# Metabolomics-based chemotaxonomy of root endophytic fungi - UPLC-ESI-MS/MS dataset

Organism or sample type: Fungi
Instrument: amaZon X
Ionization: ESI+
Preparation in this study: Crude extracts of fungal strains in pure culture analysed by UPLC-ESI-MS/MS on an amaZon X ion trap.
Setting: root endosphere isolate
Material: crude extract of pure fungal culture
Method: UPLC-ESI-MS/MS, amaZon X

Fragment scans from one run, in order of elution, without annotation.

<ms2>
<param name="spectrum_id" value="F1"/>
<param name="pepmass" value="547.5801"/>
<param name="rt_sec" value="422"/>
<m_z>269.094 292.964 299.985 302.034 341.975 360.017 361.010 361.974 402.013 420.036 421.002 422.002 460.062 483.196 487.056 489.119 503.091 531.158</m_z>
<h>5 7 7 5 11 40 5 17 4 100 24 40 8 4 7 6 6 6</h>
</ms2>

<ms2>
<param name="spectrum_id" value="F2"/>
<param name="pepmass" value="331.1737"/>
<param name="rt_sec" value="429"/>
<m_z>266.213 267.231 268.238 283.264 284.315 286.262 294.199 296.187 311.264 312.215 313.239 314.216</m_z>
<h>5 3 27 6 4 18 4 5 4 100 23 52</h>
</ms2>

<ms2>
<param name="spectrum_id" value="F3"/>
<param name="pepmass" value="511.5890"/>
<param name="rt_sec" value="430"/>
<m_z>337.003 369.135 385.152 387.136 393.229 403.148 435.018 447.282 467.188 478.963 481.198 482.815 483.201 492.150 493.156 494.195 495.143 502.729</m_z>
<h>23 38 22 23 22 31 22 22 73 37 36 27 24 71 52 75 100 33</h>
</ms2>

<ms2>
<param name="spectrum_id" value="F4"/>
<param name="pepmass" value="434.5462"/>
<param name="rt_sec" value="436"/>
<m_z>336.306 338.283 339.234 356.264 362.226 380.291 381.289 382.277 398.257 398.731 399.233 416.269 417.258</m_z>
<h>3 8 3 5 6 67 22 3 100 5 22 23 5</h>
</ms2>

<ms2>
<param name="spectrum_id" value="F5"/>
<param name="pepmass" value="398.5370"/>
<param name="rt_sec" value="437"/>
<m_z>318.212 336.262 338.277 362.277 380.259 381.281</m_z>
<h>4 7 4 11 100 22</h>
</ms2>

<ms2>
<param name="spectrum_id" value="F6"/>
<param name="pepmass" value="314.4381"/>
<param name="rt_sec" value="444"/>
<m_z>135.156 233.238 250.243 251.247 268.260 269.245 296.233 297.289</m_z>
<h>3 6 63 13 100 18 90 17</h>
</ms2>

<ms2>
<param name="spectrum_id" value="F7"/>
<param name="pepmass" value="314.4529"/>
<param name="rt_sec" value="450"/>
<m_z>135.108 250.197 251.232 252.307 261.183 268.235 269.243 296.217 297.353</m_z>
<h>7 83 21 3 7 100 20 86 10</h>
</ms2>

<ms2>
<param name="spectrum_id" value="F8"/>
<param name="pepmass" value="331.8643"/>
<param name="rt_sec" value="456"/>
<m_z>241.209 266.234 267.244 268.273 284.254 285.234 312.229 313.193 314.241 315.263</m_z>
<h>5 39 10 5 100 21 47 8 15 3</h>
</ms2>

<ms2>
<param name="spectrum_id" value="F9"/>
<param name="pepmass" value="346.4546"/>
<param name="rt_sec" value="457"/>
<m_z>282.243 310.256 328.257 329.235</m_z>
<h>4 12 100 21</h>
</ms2>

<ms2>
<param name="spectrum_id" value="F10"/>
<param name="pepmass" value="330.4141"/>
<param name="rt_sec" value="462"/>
<m_z>241.169 266.251 267.274 268.287 284.256 285.233 312.224 313.232 314.209</m_z>
<h>5 50 11 5 100 14 38 8 8</h>
</ms2>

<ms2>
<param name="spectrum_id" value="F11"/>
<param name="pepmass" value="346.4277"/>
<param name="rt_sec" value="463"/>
<m_z>242.244 280.226 281.284 282.286 283.315 292.198 298.243 299.269 310.209 326.227 327.242 328.252 329.315</m_z>
<h>4 7 34 10 5 6 9 50 8 12 100 55 9</h>
</ms2>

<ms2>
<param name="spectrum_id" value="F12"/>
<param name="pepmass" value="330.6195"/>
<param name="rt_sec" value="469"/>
<m_z>241.175 266.246 267.232 268.269 284.241 285.218 294.249 311.238 312.227 313.234 314.229</m_z>
<h>6 48 13 4 100 18 5 5 41 9 34</h>
</ms2>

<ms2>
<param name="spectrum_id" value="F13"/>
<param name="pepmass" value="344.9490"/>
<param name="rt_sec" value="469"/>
<m_z>241.175 245.195 280.266 281.237 282.252 291.170 298.264 299.243 300.205 308.288 309.226 310.276 326.254 327.244 328.254</m_z>
<h>9 3 33 12 13 5 44 9 5 4 7 12 100 14 43</h>
</ms2>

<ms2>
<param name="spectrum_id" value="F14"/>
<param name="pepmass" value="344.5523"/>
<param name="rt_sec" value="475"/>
<m_z>240.227 241.231 280.256 281.293 298.256 299.219 326.256 327.218 328.254</m_z>
<h>100 19 11 4 11 3 28 6 4</h>
</ms2>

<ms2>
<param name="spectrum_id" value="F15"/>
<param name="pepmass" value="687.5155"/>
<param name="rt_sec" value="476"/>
<m_z>255.151 325.188 340.191 340.299 341.177 393.151 394.119 453.327 454.298 566.337 567.324 610.272 667.408 668.236 669.238 670.287 670.532 672.554</m_z>
<h>6 5 37 5 8 16 8 94 21 100 36 6 5 10 13 7 7 7</h>
</ms2>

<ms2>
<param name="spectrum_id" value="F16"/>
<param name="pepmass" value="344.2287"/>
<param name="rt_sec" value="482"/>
<m_z>240.214 241.229 253.182 266.245 280.231 281.182 282.272 291.174 298.241 299.279 308.234 309.315 324.154 326.257 327.336</m_z>
<h>55 10 3 4 34 9 7 5 52 6 3 7 3 100 14</h>
</ms2>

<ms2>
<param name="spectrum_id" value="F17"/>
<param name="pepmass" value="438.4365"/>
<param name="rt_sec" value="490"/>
<m_z>182.030 283.159 349.094 353.187 373.202 375.250 391.285 392.221 393.233 403.280 404.200 409.063 409.283 410.176 419.221 420.197 421.221 422.245</m_z>
<h>12 13 7 6 14 14 16 11 13 13 7 7 12 7 36 100 34 30</h>
</ms2>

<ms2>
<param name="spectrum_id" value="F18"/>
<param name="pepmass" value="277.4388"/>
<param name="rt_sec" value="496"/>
<m_z>121.144 133.142 135.091 147.113 149.119 161.108 163.125 171.101 175.132 185.082 193.099 203.134 207.108 217.125 221.150 231.190 241.183 259.176</m_z>
<h>18 16 26 25 17 23 14 15 29 19 17 14 45 60 21 18 82 100</h>
</ms2>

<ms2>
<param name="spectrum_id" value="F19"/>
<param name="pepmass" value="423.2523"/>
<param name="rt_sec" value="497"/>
<m_z>223.067 241.143 277.133 281.095 288.968 295.115 296.100 326.168 351.088 352.121 355.199 369.099 402.236 403.215 404.285 404.974 405.281 406.291</m_z>
<h>15 14 24 12 10 81 22 12 100 19 14 76 23 50 37 13 32 37</h>
</ms2>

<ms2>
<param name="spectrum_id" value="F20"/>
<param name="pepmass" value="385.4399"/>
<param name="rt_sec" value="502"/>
<m_z>161.110 175.135 185.161 187.169 199.170 201.135 203.125 213.172 215.155 217.135 231.079 257.084 309.134 321.193 339.268 349.213 367.239 368.221</m_z>
<h>16 13 17 16 14 22 14 18 25 16 25 12 18 23 29 61 100 34</h>
</ms2>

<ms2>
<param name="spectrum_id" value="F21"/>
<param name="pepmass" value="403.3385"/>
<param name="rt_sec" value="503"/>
<m_z>187.080 201.149 215.105 219.118 271.146 315.304 321.202 337.195 339.225 349.220 350.281 355.223 357.194 367.238 368.204 384.272 385.240 386.193</m_z>
<h>5 8 3 5 4 4 5 6 9 17 5 4 6 67 21 8 100 16</h>
</ms2>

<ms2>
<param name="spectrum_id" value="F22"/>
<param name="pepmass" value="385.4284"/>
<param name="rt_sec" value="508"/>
<m_z>185.130 189.123 199.115 215.168 231.053 293.353 308.268 321.231 326.263 337.319 338.270 339.258 349.199 350.275 353.278 366.269 367.229 368.221</m_z>
<h>15 12 13 9 13 10 10 18 14 18 65 25 36 13 16 19 100 22</h>
</ms2>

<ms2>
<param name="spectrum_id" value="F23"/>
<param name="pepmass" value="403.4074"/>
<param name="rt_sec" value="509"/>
<m_z>147.023 177.047 187.069 201.103 211.177 257.178 321.250 332.106 333.181 339.209 344.213 349.227 367.227 368.221 383.335 384.268 385.221 386.286</m_z>
<h>5 5 7 6 7 6 7 5 4 9 7 10 50 6 7 27 100 13</h>
</ms2>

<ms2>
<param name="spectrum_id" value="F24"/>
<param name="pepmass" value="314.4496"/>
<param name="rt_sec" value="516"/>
<m_z>121.084 135.099 149.148 233.223 250.245 251.225 268.246 269.225 296.222 297.212</m_z>
<h>4 3 3 9 62 10 100 19 76 11</h>
</ms2>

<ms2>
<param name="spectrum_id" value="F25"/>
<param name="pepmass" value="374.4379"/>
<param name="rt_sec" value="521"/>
<m_z>268.241 296.236 314.237 315.243 356.272 357.241</m_z>
<h>7 7 100 19 14 3</h>
</ms2>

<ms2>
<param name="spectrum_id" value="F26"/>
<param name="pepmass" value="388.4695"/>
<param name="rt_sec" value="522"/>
<m_z>282.298 310.281 311.277 328.248 329.245 370.242</m_z>
<h>3 14 3 100 19 5</h>
</ms2>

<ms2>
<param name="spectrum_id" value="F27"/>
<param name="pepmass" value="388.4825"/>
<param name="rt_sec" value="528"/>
<m_z>282.278 310.275 311.241 328.271 329.252 370.331</m_z>
<h>4 12 6 100 15 5</h>
</ms2>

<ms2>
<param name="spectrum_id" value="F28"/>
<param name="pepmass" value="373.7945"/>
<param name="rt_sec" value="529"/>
<m_z>269.172 296.263 308.302 309.213 314.221 315.265 326.311 327.294 336.202 337.181 354.262 355.212 356.270</m_z>
<h>3 6 21 7 100 14 31 12 3 4 99 16 12</h>
</ms2>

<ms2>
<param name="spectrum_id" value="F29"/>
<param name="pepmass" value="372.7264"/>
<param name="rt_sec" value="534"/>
<m_z>284.263 308.218 314.211 326.224 330.260 336.257 353.314 354.249 355.214</m_z>
<h>4 5 9 10 5 10 9 100 30</h>
</ms2>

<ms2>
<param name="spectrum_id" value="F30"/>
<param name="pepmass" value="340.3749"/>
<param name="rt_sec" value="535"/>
<m_z>231.138 259.160 266.199 267.226 268.196 269.247 276.188 277.088 284.185 294.228 295.200 310.291 312.194 313.116 322.167</m_z>
<h>7 8 100 19 26 5 10 4 11 57 15 4 25 6 5</h>
</ms2>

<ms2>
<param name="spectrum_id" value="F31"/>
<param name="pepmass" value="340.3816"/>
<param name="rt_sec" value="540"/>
<m_z>107.036 186.115 200.148 241.013 251.203 259.131 266.211 267.272 268.214 269.333 284.208 294.204 296.299 302.161 312.164 321.173 322.102 329.651</m_z>
<h>9 14 15 7 6 6 100 9 35 8 11 54 7 7 42 10 13 9</h>
</ms2>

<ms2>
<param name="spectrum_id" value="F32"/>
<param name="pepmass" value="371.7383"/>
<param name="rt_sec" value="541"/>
<m_z>268.236 269.249 352.276 353.280 354.229</m_z>
<h>100 21 8 4 14</h>
</ms2>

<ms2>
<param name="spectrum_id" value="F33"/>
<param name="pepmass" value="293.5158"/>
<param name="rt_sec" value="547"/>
<m_z>105.081 109.108 137.016 138.023 147.067 149.060 154.991 161.130 163.130 165.076 169.099 173.126 183.082 191.055 239.109 257.105 275.156 276.113</m_z>
<h>10 25 75 4 7 4 5 6 7 50 8 8 8 5 21 31 100 16</h>
</ms2>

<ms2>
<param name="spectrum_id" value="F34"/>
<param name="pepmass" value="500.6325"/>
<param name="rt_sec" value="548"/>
<m_z>244.095 310.297 328.290 370.248 439.125 440.312 455.174 464.259 481.310 482.347 483.341 484.270</m_z>
<h>6 11 3 3 3 5 3 3 11 100 25 12</h>
</ms2>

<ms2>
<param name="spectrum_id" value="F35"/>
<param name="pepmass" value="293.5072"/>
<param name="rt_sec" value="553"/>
<m_z>105.123 109.098 131.133 137.048 138.049 147.103 155.090 163.143 165.104 177.090 191.058 215.108 229.108 239.157 247.078 257.151 275.150 276.176</m_z>
<h>7 28 5 88 11 6 8 5 43 6 7 8 10 17 6 16 100 19</h>
</ms2>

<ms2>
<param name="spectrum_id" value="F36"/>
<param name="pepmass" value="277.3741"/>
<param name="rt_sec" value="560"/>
<m_z>121.124 147.136 149.106 161.140 163.152 171.097 175.103 177.109 185.149 189.124 193.110 207.131 217.195 221.151 231.172 241.154 242.203 259.173</m_z>
<h>19 18 20 12 16 18 17 14 18 13 20 40 50 24 33 89 16 100</h>
</ms2>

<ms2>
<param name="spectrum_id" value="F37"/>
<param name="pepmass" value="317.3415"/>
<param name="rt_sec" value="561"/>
<m_z>148.927 187.053 203.963 248.960 265.303 269.268 269.897 271.118 273.178 285.334 291.809 297.251 297.685 298.221 299.123 299.342 300.054 300.314</m_z>
<h>20 30 33 35 21 77 39 72 39 20 24 63 72 43 96 36 60 100</h>
</ms2>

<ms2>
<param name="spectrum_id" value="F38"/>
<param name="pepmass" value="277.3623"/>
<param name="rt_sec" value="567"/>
<m_z>109.108 135.077 149.111 161.123 163.096 171.107 173.178 175.075 177.112 189.117 195.124 203.113 207.094 217.127 221.044 241.135 257.145 259.177</m_z>
<h>16 39 35 29 33 16 20 22 18 24 19 15 44 30 24 100 28 44</h>
</ms2>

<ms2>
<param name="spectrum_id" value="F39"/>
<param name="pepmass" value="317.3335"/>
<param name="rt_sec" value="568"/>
<m_z>102.051 197.031 231.053 251.223 255.258 269.177 270.028 270.290 272.048 279.212 289.102 296.084 297.219 298.179 298.992 299.976 300.275 305.084</m_z>
<h>15 13 13 23 16 27 11 13 21 29 15 18 83 99 100 20 18 11</h>
</ms2>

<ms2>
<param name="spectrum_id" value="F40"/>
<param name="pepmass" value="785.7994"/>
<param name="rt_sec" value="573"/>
<m_z>219.995 355.076 363.142 395.181 396.123 422.723 423.163 423.725 424.169 536.225 537.365 554.233 555.298 717.267 718.222 765.473 766.382 768.280</m_z>
<h>4 16 3 20 4 7 100 4 22 9 4 25 7 26 4 4 6 4</h>
</ms2>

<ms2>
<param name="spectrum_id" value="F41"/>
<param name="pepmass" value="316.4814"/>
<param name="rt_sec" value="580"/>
<m_z>252.251 253.213 270.268 271.258 298.246 299.274</m_z>
<h>42 8 76 16 100 24</h>
</ms2>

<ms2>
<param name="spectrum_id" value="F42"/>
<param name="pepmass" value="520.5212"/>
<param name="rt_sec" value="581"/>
<m_z>184.054 185.074 502.274 503.284</m_z>
<h>100 5 91 25</h>
</ms2>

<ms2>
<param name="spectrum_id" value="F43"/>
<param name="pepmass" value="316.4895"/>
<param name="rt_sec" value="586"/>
<m_z>252.258 253.309 270.272 271.274 298.243 299.267</m_z>
<h>39 7 75 9 100 24</h>
</ms2>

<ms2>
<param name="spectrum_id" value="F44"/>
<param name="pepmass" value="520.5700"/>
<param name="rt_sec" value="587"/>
<m_z>168.147 184.084 185.013 317.240 365.062 410.180 458.353 460.269 476.268 501.310 502.281 503.281 504.312 511.275</m_z>
<h>3 100 4 3 6 3 4 4 4 20 67 37 20 4</h>
</ms2>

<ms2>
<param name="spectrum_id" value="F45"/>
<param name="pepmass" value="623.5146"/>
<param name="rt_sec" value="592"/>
<m_z>333.122 335.088 348.067 351.089 369.055 423.156 477.189 478.229 495.252 535.741 551.193 569.179 578.490 586.251 604.263 605.318 606.302 607.279</m_z>
<h>12 9 10 12 18 36 14 10 13 8 27 25 9 9 83 64 100 17</h>
</ms2>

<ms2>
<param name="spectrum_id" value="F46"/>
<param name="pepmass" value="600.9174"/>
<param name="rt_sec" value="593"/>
<m_z>459.196 529.139 539.334 564.411 581.326 582.386 583.312 584.307 599.236</m_z>
<h>5 3 4 3 9 17 6 6 100</h>
</ms2>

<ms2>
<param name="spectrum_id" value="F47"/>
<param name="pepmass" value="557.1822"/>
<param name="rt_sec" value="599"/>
<m_z>201.122 243.276 261.213 279.224 401.298 403.396 409.333 423.306 451.366 473.335 498.277 503.365 504.454 521.388 522.433 539.415 540.322 555.202</m_z>
<h>11 11 13 24 10 20 11 11 11 10 17 21 13 100 42 66 31 68</h>
</ms2>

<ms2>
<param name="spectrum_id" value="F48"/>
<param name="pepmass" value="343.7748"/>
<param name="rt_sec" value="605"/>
<m_z>102.125 120.111 163.040 239.110 240.210 241.238 242.991 268.213 278.237 296.230 296.958 300.308 314.218 315.217 324.200 325.120 326.290 341.927</m_z>
<h>32 64 12 5 5 4 4 10 9 20 5 82 100 19 50 11 8 4</h>
</ms2>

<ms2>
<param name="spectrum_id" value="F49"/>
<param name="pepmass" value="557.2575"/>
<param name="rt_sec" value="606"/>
<m_z>495.334 512.297 521.202 522.292 538.331 539.334 540.304 541.395 555.222</m_z>
<h>3 3 3 4 15 13 16 6 100</h>
</ms2>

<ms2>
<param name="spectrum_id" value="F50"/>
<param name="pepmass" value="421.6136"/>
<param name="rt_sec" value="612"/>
<m_z>146.949 202.950 221.035 321.108 322.150 405.243</m_z>
<h>30 15 8 100 10 6</h>
</ms2>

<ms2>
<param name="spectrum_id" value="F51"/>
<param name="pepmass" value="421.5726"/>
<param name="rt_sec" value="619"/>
<m_z>146.949 182.007 184.162 203.033 221.014 281.112 293.240 321.109 322.165 332.309 333.155 359.307 360.243 386.330 402.248 403.233 404.206 405.165</m_z>
<h>46 9 29 12 20 10 9 100 25 9 11 10 15 12 33 33 19 12</h>
</ms2>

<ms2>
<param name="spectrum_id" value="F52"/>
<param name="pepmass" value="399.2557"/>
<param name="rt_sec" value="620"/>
<m_z>199.035 295.166 299.123 300.005 337.141 338.260 339.282 340.252 341.104 379.241 380.265 381.287</m_z>
<h>15 3 37 4 4 100 23 4 6 8 10 5</h>
</ms2>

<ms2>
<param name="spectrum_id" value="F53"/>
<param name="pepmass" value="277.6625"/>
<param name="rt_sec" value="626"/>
<m_z>121.088 131.067 147.165 149.025 161.108 163.176 175.135 177.161 185.142 189.070 207.075 217.174 219.908 221.132 231.205 235.119 241.081 259.139</m_z>
<h>26 19 11 100 15 17 26 11 9 11 18 14 12 14 20 18 28 35</h>
</ms2>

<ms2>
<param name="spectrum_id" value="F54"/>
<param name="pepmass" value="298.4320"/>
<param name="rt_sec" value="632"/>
<m_z>139.147 158.084 161.022 163.035 185.085 211.053 239.181 250.262 251.085 251.254 252.214 263.193 278.215 279.128 280.148 280.981 281.225 282.109</m_z>
<h>17 19 19 19 21 23 17 37 20 23 45 46 100 56 22 21 62 27</h>
</ms2>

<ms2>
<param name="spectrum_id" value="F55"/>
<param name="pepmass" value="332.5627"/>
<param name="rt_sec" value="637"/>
<m_z>240.262 271.232 296.218 313.152 314.226 315.264</m_z>
<h>100 9 4 5 71 5</h>
</ms2>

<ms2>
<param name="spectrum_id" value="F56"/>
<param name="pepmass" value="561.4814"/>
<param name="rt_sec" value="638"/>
<m_z>291.238 406.335 420.412 431.397 433.459 445.381 463.367 516.292 525.497 526.167 542.420 543.416 544.271 544.498</m_z>
<h>5 5 4 7 5 7 4 4 13 3 100 73 6 9</h>
</ms2>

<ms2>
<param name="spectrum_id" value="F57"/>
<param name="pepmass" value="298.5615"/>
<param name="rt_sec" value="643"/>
<m_z>268.272 280.310</m_z>
<h>100 58</h>
</ms2>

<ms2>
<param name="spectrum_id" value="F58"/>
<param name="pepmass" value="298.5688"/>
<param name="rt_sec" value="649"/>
<m_z>113.135 125.022 147.085 165.117 170.885 183.116 212.090 213.116 220.959 233.240 251.311 261.022 261.305 279.194 280.196 281.261 282.231 288.179</m_z>
<h>6 14 5 5 7 19 7 5 7 6 7 9 6 100 14 12 16 6</h>
</ms2>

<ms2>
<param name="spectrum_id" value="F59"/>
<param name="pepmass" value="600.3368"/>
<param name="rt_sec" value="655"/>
<m_z>462.210 546.464 547.460 547.631 548.650 554.558 562.446 563.494 564.472 565.436 566.515 580.055 580.455 581.338 582.445 583.002 583.459 584.227</m_z>
<h>4 100 37 4 5 12 9 8 60 32 4 4 17 18 59 4 24 5</h>
</ms2>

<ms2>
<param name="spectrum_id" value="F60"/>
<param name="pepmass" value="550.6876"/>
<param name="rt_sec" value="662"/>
<m_z>236.044 237.081 238.083 281.273 294.153 295.110 337.266 360.118 393.152 425.199 438.141 465.215 467.246 531.349 532.253 532.462 533.229 534.280</m_z>
<h>100 16 31 4 72 12 5 4 6 9 5 7 4 6 20 4 32 22</h>
</ms2>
